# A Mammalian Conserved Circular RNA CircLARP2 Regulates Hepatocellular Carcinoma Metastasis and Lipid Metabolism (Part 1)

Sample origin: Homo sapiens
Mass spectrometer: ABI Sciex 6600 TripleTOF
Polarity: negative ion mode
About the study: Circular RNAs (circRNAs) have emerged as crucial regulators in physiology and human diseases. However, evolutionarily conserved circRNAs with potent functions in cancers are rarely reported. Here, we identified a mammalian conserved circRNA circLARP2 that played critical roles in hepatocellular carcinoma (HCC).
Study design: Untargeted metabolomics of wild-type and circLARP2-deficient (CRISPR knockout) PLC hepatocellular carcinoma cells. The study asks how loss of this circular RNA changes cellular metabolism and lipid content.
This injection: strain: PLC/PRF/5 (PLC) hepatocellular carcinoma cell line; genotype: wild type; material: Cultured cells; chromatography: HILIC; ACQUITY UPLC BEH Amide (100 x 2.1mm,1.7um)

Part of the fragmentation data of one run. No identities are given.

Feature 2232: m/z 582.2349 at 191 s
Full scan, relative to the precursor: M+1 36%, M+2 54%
strong (>30%): 524.280
medium (5-30%): 159.960 196.042 197.965 203.947 235.912 247.945 283.227 327.232 385.191 521.173 522.621 525.268 582.241

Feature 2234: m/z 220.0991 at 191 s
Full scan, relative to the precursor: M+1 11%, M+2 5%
strong (>30%): 79.959
medium (5-30%): 46.998
weak (<5%): 80.965

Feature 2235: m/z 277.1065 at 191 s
strong (>30%): 79.956 91.053 130.084 144.872 220.106 258.919
medium (5-30%): 42.997 43.005 80.967 141.102 216.138 240.891

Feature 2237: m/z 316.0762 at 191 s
strong (>30%): 57.979 74.023 109.039 143.030 143.038 150.042 152.037 164.043 164.054 164.068 186.009 228.071 238.095 241.038

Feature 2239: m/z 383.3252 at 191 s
strong (>30%): 59.016 113.038 150.040 151.018 164.059 166.027 232.131 296.100 383.326

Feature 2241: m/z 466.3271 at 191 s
strong (>30%): 466.327
medium (5-30%): 78.958 168.035 168.046 253.219 269.253 377.243 395.253
weak (<5%): 91.966 142.973 144.970 195.970 197.977 214.046 224.065 241.121 241.212 242.217 248.977 269.232 303.976

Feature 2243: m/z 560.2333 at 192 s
strong (>30%): 196.033 283.246 303.229 327.224 327.239 466.320 500.273 524.267 560.235
medium (5-30%): 78.961 92.925 107.081 147.110 214.050 229.201 249.186 253.214 270.793 284.240 305.229 309.211 525.258 525.284

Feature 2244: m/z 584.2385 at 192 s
strong (>30%): 327.229 329.248 500.270 524.270 584.247
medium (5-30%): 229.195 303.236 305.251 524.299 526.267 526.289 566.140

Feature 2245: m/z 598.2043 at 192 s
strong (>30%): 94.924 130.881 140.978 152.995 253.982 283.251 327.224 329.248 411.983 524.273 526.280 538.251 598.196

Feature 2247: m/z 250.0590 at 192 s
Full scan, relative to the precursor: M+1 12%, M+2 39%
strong (>30%): 82.039

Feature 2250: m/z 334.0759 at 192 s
strong (>30%): 83.049 135.046 142.092 164.059 232.131 296.092
medium (5-30%): 89.024 119.050 127.037 130.083 144.869

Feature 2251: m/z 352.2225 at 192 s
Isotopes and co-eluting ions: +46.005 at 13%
strong (>30%): 41.998 144.869 146.863 164.061 291.200 308.224

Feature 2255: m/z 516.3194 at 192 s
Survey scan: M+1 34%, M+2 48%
strong (>30%): 227.200 466.320
medium (5-30%): 195.979 241.214 303.229 305.226 305.243 452.276 502.290
weak (<5%): 78.963 92.928 140.973 142.969 168.046 196.038 224.072 246.973 250.981 304.235 377.240 453.262 464.314 467.310

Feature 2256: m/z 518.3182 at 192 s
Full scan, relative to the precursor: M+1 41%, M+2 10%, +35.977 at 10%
strong (>30%): 466.336
medium (5-30%): 168.044 303.976 452.276 467.331
weak (<5%): 78.964 142.971 193.976 197.973 241.203 241.219 250.972 468.325

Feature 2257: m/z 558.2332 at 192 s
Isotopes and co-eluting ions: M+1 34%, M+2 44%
strong (>30%): 303.224 303.236 466.290 466.326 500.270 500.289
medium (5-30%): 214.046 259.235 270.075 281.247 283.263 506.332

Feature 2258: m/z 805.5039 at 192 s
strong (>30%): 805.508
medium (5-30%): 136.965 214.042 303.236 344.823 419.259 466.326 500.270 558.208 558.324 717.415 719.426 719.453 719.468 747.498 747.513 802.922

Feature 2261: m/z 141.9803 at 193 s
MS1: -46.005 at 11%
strong (>30%): 95.932 97.929
medium (5-30%): 76.020 79.961

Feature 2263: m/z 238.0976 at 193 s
strong (>30%): 79.959 88.039 90.045 91.058 103.053 116.934 147.033 147.043 158.121
medium (5-30%): 89.041 118.061 164.064 180.044 202.105 236.085

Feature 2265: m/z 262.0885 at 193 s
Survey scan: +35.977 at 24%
strong (>30%): 114.037
medium (5-30%): 74.025 79.978 146.868

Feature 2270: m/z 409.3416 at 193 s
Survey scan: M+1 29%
strong (>30%): 145.097 291.204 308.229 340.222 352.223 386.209
medium (5-30%): 59.011 70.945 87.972 125.949 140.970 193.972 233.186 234.172 234.195 239.215 250.966 263.207 278.224 290.213 290.234 293.203 309.229 374.212 386.228

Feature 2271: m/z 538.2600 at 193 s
strong (>30%): 283.263 409.346 478.278 480.296 538.268
medium (5-30%): 145.096 196.035 236.061 253.980 255.979 281.251 282.247 291.178 291.197 295.220 308.224 352.220 365.333 410.339 419.116 478.810 479.278

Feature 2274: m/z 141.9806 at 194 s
strong (>30%): 95.938 97.932
medium (5-30%): 42.003 139.984

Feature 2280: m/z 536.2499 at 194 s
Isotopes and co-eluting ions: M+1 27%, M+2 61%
strong (>30%): 281.246 478.290
medium (5-30%): 96.919 140.014 152.892 195.975 196.036 197.955 214.044 253.991 254.773 268.797 282.228 301.218 302.217 413.090 431.109 463.094 476.274 479.287 498.248

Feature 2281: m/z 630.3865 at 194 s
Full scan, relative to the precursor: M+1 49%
strong (>30%): 630.383
medium (5-30%): 281.249 283.239 337.248 478.281 536.248
weak (<5%): 126.017 127.044 164.075 181.063 196.032 198.084 214.044 253.984 264.778 266.785 337.228 339.194 354.267 354.288 465.295 465.310 478.312 586.408 628.395

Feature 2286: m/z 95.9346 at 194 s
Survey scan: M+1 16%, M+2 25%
strong (>30%): 79.957

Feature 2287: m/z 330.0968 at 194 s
strong (>30%): 70.945 72.945 79.955 87.973 94.927 127.938 140.973 142.967 257.922 258.916

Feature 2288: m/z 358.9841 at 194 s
strong (>30%): 59.012 72.993 87.975 92.930 94.928 121.026 142.967 144.965 150.028 151.037 225.046 253.073 267.069 287.064 297.070 313.075 323.099

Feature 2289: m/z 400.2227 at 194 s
strong (>30%): 74.023 94.921 100.006 114.054 151.037 226.091 242.088 253.078 265.226 267.065 304.242 305.221 366.225 366.244

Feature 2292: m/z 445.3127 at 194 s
strong (>30%): 409.346
medium (5-30%): 159.958 180.064 191.929 203.945 235.927 247.941 247.958 303.975 305.973

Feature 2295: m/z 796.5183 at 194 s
strong (>30%): 279.230
medium (5-30%): 196.030 280.236 476.304 476.341 695.459 709.484 760.461 796.512
